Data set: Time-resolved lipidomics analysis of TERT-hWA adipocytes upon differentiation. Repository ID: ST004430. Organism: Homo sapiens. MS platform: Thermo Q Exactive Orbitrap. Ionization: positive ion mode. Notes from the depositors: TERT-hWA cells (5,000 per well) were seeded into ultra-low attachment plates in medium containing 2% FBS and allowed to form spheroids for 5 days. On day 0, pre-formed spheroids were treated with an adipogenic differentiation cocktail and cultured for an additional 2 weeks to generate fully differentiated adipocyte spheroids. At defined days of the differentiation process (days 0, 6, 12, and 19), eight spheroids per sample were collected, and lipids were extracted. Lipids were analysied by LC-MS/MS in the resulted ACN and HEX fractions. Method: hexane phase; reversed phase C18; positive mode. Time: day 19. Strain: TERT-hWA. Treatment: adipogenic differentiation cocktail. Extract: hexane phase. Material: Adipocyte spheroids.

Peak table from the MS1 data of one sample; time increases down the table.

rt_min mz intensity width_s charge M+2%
18.27 563.3694 6.9e4 22 - -
18.27 262.1652 5.8e4 312 - -
18.31 797.5850 1.8e5 19 1 -
18.31 792.8274 1.7e5 16 - -
18.31 766.7506 1.6e5 11 - -
18.31 792.5876 1.5e5 14 - -
18.31 1070.3456 1.3e5 11 - -
18.31 1069.6097 1.2e5 14 - -
18.31 797.6008 1.2e5 16 - -
18.31 284.2666 7.9e4 406 - -
18.31 265.1800 6.7e4 177 - -
18.31 368.2644 5.4e4 41 - -
18.36 836.7693 2.6e5 16 1 -
18.36 889.6668 1.8e5 22 1 -
18.36 493.4252 1.4e5 14 - -
18.36 809.7408 1.1e5 16 - -
18.41 770.8517 1.4e5 500 - -
18.41 600.4687 1.0e5 465 - -
18.41 441.7882 7.7e4 57 - -
18.41 290.2844 7.2e4 169 - -
18.45 1187.9401 9.5e4 27 - -
18.45 366.2640 7.4e4 48 - -
18.45 752.7914 5.8e4 38 - -
18.45 322.2226 4.7e4 32 - -
18.45 276.1190 4.6e4 33 - -
18.50 761.6066 1.7e5 16 1 -
18.50 651.8672 8.0e4 384 - -
18.50 478.1786 5.8e4 49 - -
18.50 283.1903 5.1e4 33 - -
18.54 925.7261 1.9e5 16 1 -
18.54 378.9006 8.5e4 694 - -
18.54 355.2889 4.6e4 22 - -
18.59 380.2798 7.7e4 212 - -
18.59 694.8328 7.2e4 508 - -
18.59 251.1276 6.7e4 218 - -
18.63 853.6692 1.7e5 16 1 -
18.63 490.8697 1.4e5 57 - -
18.63 400.8279 6.3e4 43 - -
18.63 310.9131 5.0e4 35 - -
18.63 832.2417 4.8e4 16 - -
